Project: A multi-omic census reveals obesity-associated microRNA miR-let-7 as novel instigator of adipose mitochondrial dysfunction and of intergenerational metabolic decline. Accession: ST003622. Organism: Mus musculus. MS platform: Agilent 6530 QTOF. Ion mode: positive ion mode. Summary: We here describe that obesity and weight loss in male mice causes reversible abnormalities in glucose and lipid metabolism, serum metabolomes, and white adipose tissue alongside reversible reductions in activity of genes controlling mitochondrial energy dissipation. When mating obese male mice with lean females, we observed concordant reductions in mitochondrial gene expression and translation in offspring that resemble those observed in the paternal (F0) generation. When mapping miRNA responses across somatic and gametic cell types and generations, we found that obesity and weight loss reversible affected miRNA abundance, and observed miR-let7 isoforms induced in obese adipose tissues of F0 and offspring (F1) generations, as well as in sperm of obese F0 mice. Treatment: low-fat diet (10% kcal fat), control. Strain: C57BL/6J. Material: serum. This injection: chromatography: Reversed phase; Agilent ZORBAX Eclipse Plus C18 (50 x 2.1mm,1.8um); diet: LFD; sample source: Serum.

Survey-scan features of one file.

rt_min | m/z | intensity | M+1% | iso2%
1.91 | 61.008 | 3.5e3 | - | -
1.91 | 241.026 | 3.2e3 | 14 | 24
1.91 | 105.055 | 2.7e3 | - | -
1.91 | 175.018 | 2.6e3 | - | -
1.91 | 134.027 | 2.0e3 | - | -
1.91 | 184.027 | 1.2e3 | - | -
1.91 | 185.040 | 1.0e3 | - | -
1.91 | 231.071 | 8.9e2 | - | -
1.91 | 142.960 | 7.9e2 | - | -
1.91 | 105.013 | 7.2e2 | - | -
1.92 | 200.001 | 3.9e3 | 19 | -
1.92 | 113.964 | 2.4e3 | - | -
1.92 | 263.021 | 9.2e2 | - | -
1.92 | 221.027 | 9.1e2 | - | -
1.92 | 144.063 | 8.4e2 | - | -
1.92 | 147.025 | 8.4e2 | - | -
1.93 | 275.048 | 1.6e3 | - | -
1.93 | 198.000 | 1.1e3 | - | -
1.93 | 285.002 | 1.1e3 | - | -
1.93 | 130.006 | 1.0e3 | - | -
1.93 | 69.034 | 1.0e3 | - | -
1.93 | 204.979 | 8.6e2 | - | -
1.93 | 200.087 | 1.7e3 | - | -
1.93 | 43.019 | 1.7e3 | - | -
1.93 | 224.999 | 1.0e3 | - | -
1.93 | 164.993 | 8.0e2 | - | -
1.93 | 135.001 | 7.7e2 | - | -
1.93 | 123.055 | 6.9e2 | - | -
1.94 | 200.090 | 1.7e3 | - | -
1.94 | 184.985 | 7.3e2 | - | -
1.94 | 198.075 | 3.0e3 | 13 | -
1.94 | 178.123 | 1.2e3 | - | -
1.94 | 130.049 | 1.2e3 | - | -
1.94 | 142.956 | 8.6e2 | - | -
1.95 | 158.080 | 1.5e3 | - | -
1.95 | 419.313 | 8.1e2 | - | -
1.95 | 186.074 | 7.5e2 | - | -
1.96 | 191.103 | 7.2e2 | - | -
1.96 | 274.095 | 7.3e2 | - | -
1.97 | 114.068 | 2.5e3 | - | -
1.97 | 156.045 | 1.4e3 | - | -
1.97 | 549.343 | 1.4e3 | - | -
1.97 | 342.169 | 8.9e2 | - | -
1.97 | 448.209 | 2.3e3 | - | -
1.97 | 418.249 | 2.1e3 | - | -
1.97 | 432.238 | 1.9e3 | - | -
1.97 | 366.134 | 1.8e3 | - | -
1.97 | 440.232 | 1.5e3 | - | -
1.97 | 470.192 | 1.2e3 | - | -
1.97 | 301.144 | 1.2e3 | - | -
1.97 | 363.122 | 1.1e3 | - | -
1.98 | 176.067 | 3.7e3 | - | -
1.98 | 353.095 | 1.9e3 | - | -
1.98 | 216.055 | 1.7e3 | - | -
1.98 | 504.259 | 1.7e3 | - | -
1.98 | 333.158 | 1.1e3 | - | -
1.98 | 329.140 | 8.1e2 | - | -
1.98 | 243.981 | 8.0e2 | - | -
1.98 | 134.200 | 8.0e2 | - | -
1.99 | 232.027 | 2.6e3 | - | -
1.99 | 144.061 | 9.0e2 | - | -
1.99 | 175.120 | 7.4e2 | - | -
1.99 | 273.047 | 7.2e2 | - | -
1.99 | 413.105 | 1.1e3 | - | -
2.00 | 251.064 | 2.8e3 | - | -
2.00 | 196.057 | 7.6e2 | - | -
2.00 | 174.029 | 7.3e2 | - | -
2.00 | 404.142 | 7.0e2 | - | -
2.01 | 193.099 | 4.0e3 | - | -
2.01 | 252.635 | 1.4e3 | - | -
2.01 | 151.035 | 7.3e2 | - | -
2.01 | 329.004 | 7.0e2 | - | -
2.01 | 193.097 | 4.0e3 | - | -
2.01 | 117.054 | 2.0e3 | - | -
2.01 | 924.014 | 1.4e3 | - | -
2.02 | 99.045 | 1.2e3 | - | -
2.02 | 428.079 | 2.5e3 | - | -
2.04 | 174.124 | 1.7e3 | - | -
2.04 | 314.133 | 1.5e3 | - | -
2.04 | 159.004 | 9.1e2 | - | -
2.04 | 194.112 | 8.6e2 | - | -
2.04 | 113.963 | 8.7e2 | - | -
2.05 | 316.138 | 3.3e3 | - | -
2.05 | 223.070 | 1.7e3 | - | -
2.05 | 98.982 | 1.1e3 | - | -
2.05 | 154.967 | 1.1e3 | - | -
2.05 | 130.049 | 9.7e2 | - | -
2.05 | 184.983 | 8.7e2 | - | -
2.05 | 181.987 | 8.5e2 | - | -
2.05 | 207.986 | 7.0e2 | - | -
2.06 | 186.075 | 1.7e3 | - | -
2.06 | 196.096 | 1.6e3 | - | -
2.06 | 183.986 | 8.9e2 | - | -
2.06 | 119.090 | 8.5e2 | - | -
2.07 | 184.051 | 1.5e3 | - | -
2.07 | 116.070 | 1.0e3 | - | -
2.07 | 101.078 | 7.1e2 | - | -
2.08 | 163.059 | 8.5e2 | - | -
2.08 | 247.048 | 7.7e2 | - | -
2.08 | 145.049 | 2.7e3 | - | -
2.08 | 329.010 | 2.3e3 | - | -
2.08 | 200.001 | 2.2e3 | - | -
2.08 | 127.038 | 1.7e3 | - | -
2.08 | 274.131 | 1.7e3 | - | -
2.08 | 273.155 | 1.6e3 | - | -
2.08 | 185.043 | 1.3e3 | - | -
2.09 | 87.044 | 3.2e3 | - | -
2.09 | 149.019 | 2.1e3 | - | -
2.09 | 274.126 | 2.0e3 | - | -
2.09 | 233.060 | 1.7e3 | - | -
2.09 | 188.049 | 8.6e2 | - | -
2.10 | 313.042 | 2.6e3 | - | -
2.10 | 241.024 | 1.7e3 | - | -
2.10 | 185.039 | 1.4e3 | - | -
2.10 | 335.026 | 1.2e3 | - | -
2.10 | 299.054 | 1.1e3 | - | -
2.10 | 59.053 | 1.1e3 | - | -
2.10 | 216.048 | 1.1e3 | - | -
2.10 | 320.052 | 1.1e3 | - | -
2.10 | 176.057 | 8.1e2 | - | -
2.10 | 105.055 | 1.2e3 | - | -
2.10 | 147.110 | 7.8e2 | - | -
2.11 | 307.078 | 1.1e3 | - | -
2.11 | 90.009 | 7.9e2 | - | -
2.11 | 153.064 | 3.5e3 | - | -
2.11 | 194.119 | 7.6e2 | - | -
2.12 | 322.054 | 1.8e3 | - | -
2.12 | 176.054 | 8.9e2 | - | -
2.12 | 124.087 | 8.8e2 | - | -
2.12 | 130.044 | 8.8e2 | - | -
2.12 | 151.035 | 8.3e2 | - | -
2.12 | 198.002 | 7.4e2 | - | -
2.12 | 136.051 | 2.4e3 | - | -
2.12 | 289.066 | 1.5e3 | - | -
2.12 | 311.047 | 8.9e2 | - | -
2.13 | 243.096 | 3.8e3 | 15 | -
2.13 | 99.044 | 7.2e2 | - | -
2.15 | 559.150 | 1.0e3 | - | -
2.15 | 241.156 | 9.0e2 | - | -
2.15 | 269.088 | 4.2e3 | - | -
2.15 | 307.049 | 3.6e3 | 17 | -
2.15 | 389.133 | 1.7e3 | 25 | -
2.15 | 367.150 | 1.2e3 | - | -
2.15 | 408.150 | 1.2e3 | - | -
2.15 | 178.124 | 1.1e3 | - | -
2.15 | 127.043 | 9.5e2 | - | -
2.15 | 277.149 | 9.4e2 | - | -
2.15 | 149.985 | 7.0e2 | - | -
2.16 | 146.074 | 1.0e3 | - | -
2.16 | 197.997 | 7.7e2 | - | -
2.16 | 129.067 | 9.9e2 | - | -
2.16 | 419.314 | 8.9e2 | - | -
2.17 | 215.139 | 8.1e2 | - | -
2.18 | 277.145 | 7.1e2 | - | -
2.18 | 130.045 | 9.2e2 | - | -
2.19 | 234.133 | 1.4e3 | - | -
2.19 | 144.062 | 9.3e2 | - | -
2.19 | 339.157 | 7.7e2 | - | -
2.20 | 101.079 | 9.8e2 | - | -
2.20 | 145.050 | 1.7e3 | - | -
2.21 | 164.075 | 1.9e3 | - | -
2.21 | 183.990 | 7.8e2 | - | -
2.21 | 174.033 | 8.6e2 | - | -
2.22 | 224.128 | 1.4e3 | - | -
2.22 | 153.065 | 2.4e3 | - | -
2.22 | 326.085 | 1.6e3 | - | -
2.22 | 174.954 | 1.2e3 | - | -
2.22 | 195.995 | 9.9e2 | - | -
2.22 | 130.965 | 8.6e2 | - | -
2.23 | 144.058 | 8.7e2 | - | -
2.23 | 149.019 | 2.0e3 | - | -
2.23 | 151.037 | 1.2e3 | - | -
2.23 | 188.050 | 1.0e3 | - | -
2.24 | 216.045 | 1.2e3 | - | -
2.24 | 127.037 | 1.2e3 | - | -
2.24 | 124.087 | 9.9e2 | - | -
2.24 | 142.963 | 8.5e2 | - | -
2.24 | 83.060 | 7.6e2 | - | -
2.24 | 266.025 | 7.0e2 | - | -
2.25 | 199.996 | 7.8e2 | - | -
2.26 | 90.508 | 1.3e3 | - | -
2.26 | 85.028 | 1.1e3 | - | -
2.26 | 222.080 | 2.5e3 | - | -
2.26 | 240.122 | 1.3e3 | - | -
2.26 | 184.985 | 8.5e2 | - | -
2.26 | 216.042 | 7.2e2 | - | -
2.27 | 147.075 | 9.2e2 | - | -
2.27 | 159.065 | 1.6e3 | - | -
2.27 | 207.985 | 9.9e2 | - | -
2.28 | 223.989 | 1.1e3 | - | -
2.28 | 129.056 | 9.5e2 | - | -
2.28 | 159.967 | 9.5e2 | - | -
2.28 | 91.505 | 7.2e2 | - | -
2.29 | 132.196 | 7.4e2 | - | -
2.29 | 156.044 | 7.5e2 | - | -
2.30 | 178.122 | 1.2e3 | - | -
2.31 | 180.989 | 1.0e3 | - | -
2.31 | 107.541 | 7.5e2 | - | -
2.31 | 157.084 | 3.7e3 | - | -
2.31 | 68.993 | 9.5e2 | - | -
2.31 | 140.962 | 7.8e2 | - | -
2.31 | 181.988 | 7.8e2 | - | -
2.31 | 81.070 | 7.2e2 | - | -
2.31 | 234.949 | 7.2e2 | - | -
2.32 | 117.091 | 2.3e3 | - | -
2.32 | 172.096 | 1.2e3 | - | -
2.32 | 147.111 | 7.4e2 | - | -
2.32 | 243.134 | 2.9e3 | - | -
2.32 | 99.080 | 1.1e3 | - | -
2.32 | 219.054 | 9.0e2 | - | -
2.32 | 193.564 | 8.4e2 | - | -
2.32 | 43.018 | 7.7e2 | - | -
2.33 | 370.160 | 3.0e3 | - | -
2.33 | 205.066 | 8.8e2 | - | -
2.33 | 183.986 | 8.2e2 | - | -
2.33 | 330.169 | 8.0e2 | - | -
2.34 | 464.081 | 2.2e3 | 17 | -
2.34 | 269.123 | 7.3e2 | - | -
2.34 | 215.139 | 7.0e2 | - | -
2.34 | 110.012 | 1.6e3 | - | -
2.34 | 184.060 | 1.4e3 | - | -
2.35 | 178.120 | 1.4e3 | - | -
2.36 | 221.092 | 3.3e3 | - | -
2.36 | 154.968 | 1.4e3 | - | -
2.36 | 144.101 | 1.2e3 | - | -
2.36 | 257.967 | 7.1e2 | - | -
2.36 | 88.509 | 8.8e2 | - | -
2.37 | 274.126 | 3.0e3 | - | -
2.37 | 156.053 | 8.3e2 | - | -
2.37 | 294.153 | 1.7e3 | - | -
2.37 | 178.122 | 1.2e3 | - | -
2.37 | 152.023 | 1.0e3 | - | -
2.38 | 419.314 | 9.7e2 | - | -
2.38 | 136.050 | 2.8e3 | - | -
2.38 | 149.018 | 1.8e3 | - | -
2.38 | 188.050 | 1.6e3 | - | -
2.38 | 224.129 | 1.2e3 | - | -
2.38 | 195.995 | 1.0e3 | - | -
2.38 | 183.990 | 8.3e2 | - | -
2.38 | 200.002 | 7.0e2 | - | -
2.39 | 127.038 | 1.4e3 | - | -
2.39 | 224.997 | 1.0e3 | - | -
2.39 | 233.059 | 1.4e3 | - | -
2.39 | 223.991 | 1.2e3 | - | -
2.40 | 216.044 | 1.5e3 | - | -
2.40 | 262.166 | 1.1e3 | - | -
2.40 | 175.018 | 1.1e3 | - | -
2.40 | 203.053 | 1.6e3 | - | -
2.41 | 90.505 | 7.4e2 | - | -
2.41 | 349.111 | 7.3e2 | - | -
2.42 | 130.045 | 9.7e2 | - | -
2.42 | 152.025 | 9.1e2 | - | -
2.42 | 441.294 | 7.1e2 | - | -
2.42 | 116.067 | 7.0e2 | - | -
2.43 | 924.007 | 1.3e3 | - | -
2.43 | 140.962 | 9.4e2 | - | -
2.43 | 96.962 | 8.6e2 | - | -
2.44 | 160.078 | 2.1e3 | - | -
2.44 | 199.995 | 7.1e2 | - | -
2.44 | 154.970 | 1.1e3 | - | -
2.44 | 202.027 | 7.0e2 | - | -
2.45 | 110.013 | 1.3e3 | - | -
2.45 | 151.035 | 1.4e3 | - | -
2.45 | 139.966 | 1.2e3 | - | -
2.45 | 146.073 | 1.1e3 | - | -
2.45 | 230.099 | 9.5e2 | - | -
2.45 | 133.105 | 9.0e2 | - | -
2.46 | 183.991 | 7.5e2 | - | -
2.47 | 195.996 | 1.1e3 | - | -
2.47 | 180.990 | 9.3e2 | - | -
2.47 | 152.028 | 8.0e2 | - | -
2.48 | 257.969 | 7.2e2 | - | -
2.48 | 259.127 | 3.1e3 | - | -
2.48 | 241.154 | 8.2e2 | - | -
2.48 | 110.060 | 7.7e2 | - | -
2.49 | 315.999 | 2.7e3 | - | -
2.49 | 145.048 | 2.1e3 | - | -
2.49 | 156.044 | 1.6e3 | - | -
2.49 | 240.037 | 1.2e3 | - | -
2.49 | 174.955 | 8.7e2 | - | -
2.49 | 198.001 | 7.3e2 | - | -
2.49 | 83.060 | 7.1e2 | - | -
2.49 | 128.068 | 8.1e2 | - | -
2.50 | 123.055 | 7.8e2 | - | -
2.50 | 959.965 | 6.9e2 | - | -
2.50 | 159.001 | 1.3e3 | - | -
2.50 | 469.104 | 1.2e3 | - | -
2.50 | 60.046 | 1.2e3 | - | -
2.50 | 207.986 | 1.0e3 | - | -
2.50 | 181.986 | 7.9e2 | - | -
2.52 | 131.068 | 1.2e3 | - | -
2.52 | 113.962 | 7.6e2 | - | -
2.53 | 144.065 | 4.1e3 | - | -
2.53 | 203.039 | 1.7e3 | - | -
2.53 | 183.102 | 8.9e2 | - | -
2.54 | 209.038 | 1.6e3 | - | -
2.54 | 249.030 | 1.4e3 | - | -
2.54 | 87.044 | 1.4e3 | - | -
2.54 | 367.151 | 8.5e2 | - | -
2.54 | 119.071 | 3.8e3 | - | -
2.54 | 147.067 | 3.4e3 | - | -
2.54 | 103.039 | 3.0e3 | - | -
2.54 | 218.995 | 1.5e3 | - | -
2.54 | 236.113 | 9.5e2 | - | -
2.54 | 203.137 | 7.7e2 | - | -
2.55 | 95.027 | 1.1e3 | - | -
2.55 | 107.071 | 7.5e2 | - | -
2.55 | 223.989 | 9.6e2 | - | -
2.56 | 235.048 | 3.3e3 | - | -
2.56 | 45.034 | 1.7e3 | - | -
2.56 | 142.961 | 1.2e3 | - | -
2.56 | 205.017 | 9.6e2 | - | -
2.56 | 133.090 | 2.6e3 | - | -
2.56 | 110.010 | 1.5e3 | - | -
2.56 | 180.992 | 9.6e2 | - | -
2.56 | 186.079 | 7.4e2 | - | -
2.58 | 184.987 | 8.0e2 | - | -
2.59 | 158.962 | 3.6e3 | - | -
2.59 | 91.506 | 7.1e2 | - | -
2.60 | 257.970 | 1.1e3 | - | -
2.60 | 88.509 | 1.0e3 | - | -
2.60 | 169.047 | 8.8e2 | - | -
2.60 | 174.956 | 8.7e2 | - | -
2.60 | 230.100 | 1.2e3 | - | -
2.61 | 164.037 | 8.0e2 | - | -
2.61 | 127.038 | 7.7e2 | - | -
2.61 | 144.061 | 1.0e3 | - | -
2.61 | 96.962 | 9.4e2 | - | -
2.62 | 145.048 | 1.8e3 | - | -
2.63 | 223.990 | 1.5e3 | - | -
2.63 | 218.137 | 7.9e2 | - | -
2.63 | 83.058 | 7.2e2 | - | -
2.63 | 182.097 | 8.6e2 | - | -
2.63 | 102.125 | 7.0e2 | - | -
2.64 | 136.051 | 1.5e3 | - | -
2.64 | 154.968 | 1.4e3 | - | -
2.64 | 172.957 | 1.8e3 | - | -
2.64 | 156.041 | 1.5e3 | - | -
2.64 | 209.093 | 1.1e3 | - | -
2.65 | 140.068 | 2.6e3 | - | -
2.65 | 116.070 | 8.0e2 | - | -
2.65 | 139.965 | 1.3e3 | - | -
2.65 | 203.053 | 9.6e2 | - | -
2.65 | 140.961 | 8.1e2 | - | -
2.66 | 186.074 | 8.5e2 | - | -
2.66 | 72.938 | 7.0e2 | - | -
2.66 | 197.992 | 8.3e2 | - | -
2.67 | 130.966 | 8.8e2 | - | -
2.67 | 128.069 | 7.6e2 | - | -
2.67 | 236.938 | 6.9e2 | - | -
2.68 | 138.965 | 7.1e2 | - | -
2.69 | 418.122 | 1.1e3 | - | -
2.69 | 149.987 | 9.4e2 | - | -
2.69 | 201.005 | 1.0e3 | - | -
2.70 | 195.995 | 1.2e3 | - | -
2.70 | 327.190 | 2.1e3 | 21 | -
2.70 | 142.059 | 1.5e3 | - | -
2.70 | 117.056 | 8.6e2 | - | -
2.71 | 102.090 | 1.2e3 | - | -
2.71 | 277.028 | 1.1e3 | - | -
2.71 | 417.117 | 3.7e3 | - | -
2.71 | 290.161 | 3.1e3 | - | -
2.71 | 159.068 | 1.4e3 | - | -
2.71 | 142.961 | 1.3e3 | - | -
2.71 | 133.057 | 1.2e3 | - | -
2.71 | 161.179 | 1.1e3 | - | -
2.71 | 199.082 | 1.0e3 | - | -
2.71 | 183.988 | 9.9e2 | - | -
2.72 | 193.097 | 1.0e3 | - | -
2.72 | 221.092 | 2.3e3 | - | -
2.72 | 416.121 | 2.2e3 | - | -
2.72 | 61.066 | 2.1e3 | - | -
2.72 | 140.066 | 8.1e2 | - | -
2.73 | 42.035 | 3.6e3 | - | -
2.73 | 98.984 | 1.9e3 | - | -
2.73 | 201.003 | 7.4e2 | - | -
2.74 | 142.061 | 1.2e3 | - | -
2.74 | 180.993 | 9.4e2 | - | -
2.74 | 239.022 | 8.4e2 | - | -
2.74 | 361.140 | 7.3e2 | - | -
2.75 | 340.154 | 9.6e2 | - | -
2.75 | 159.969 | 8.7e2 | - | -
2.75 | 147.075 | 7.5e2 | - | -
2.75 | 197.999 | 8.2e2 | - | -
2.76 | 351.180 | 1.0e3 | - | -
2.76 | 418.117 | 8.8e2 | - | -
2.77 | 90.507 | 1.3e3 | - | -
2.77 | 239.026 | 9.2e2 | - | -
2.77 | 119.086 | 9.2e2 | - | -
2.77 | 181.988 | 8.4e2 | - | -
2.77 | 230.097 | 7.3e2 | - | -
2.77 | 203.052 | 8.3e2 | - | -
2.78 | 144.063 | 1.2e3 | - | -
2.78 | 207.985 | 1.1e3 | - | -
2.78 | 142.056 | 1.0e3 | - | -
2.79 | 101.078 | 1.3e3 | - | -
2.80 | 61.008 | 2.7e3 | - | -
2.80 | 139.965 | 1.4e3 | - | -
2.80 | 158.998 | 1.1e3 | - | -
2.80 | 151.035 | 1.4e3 | - | -
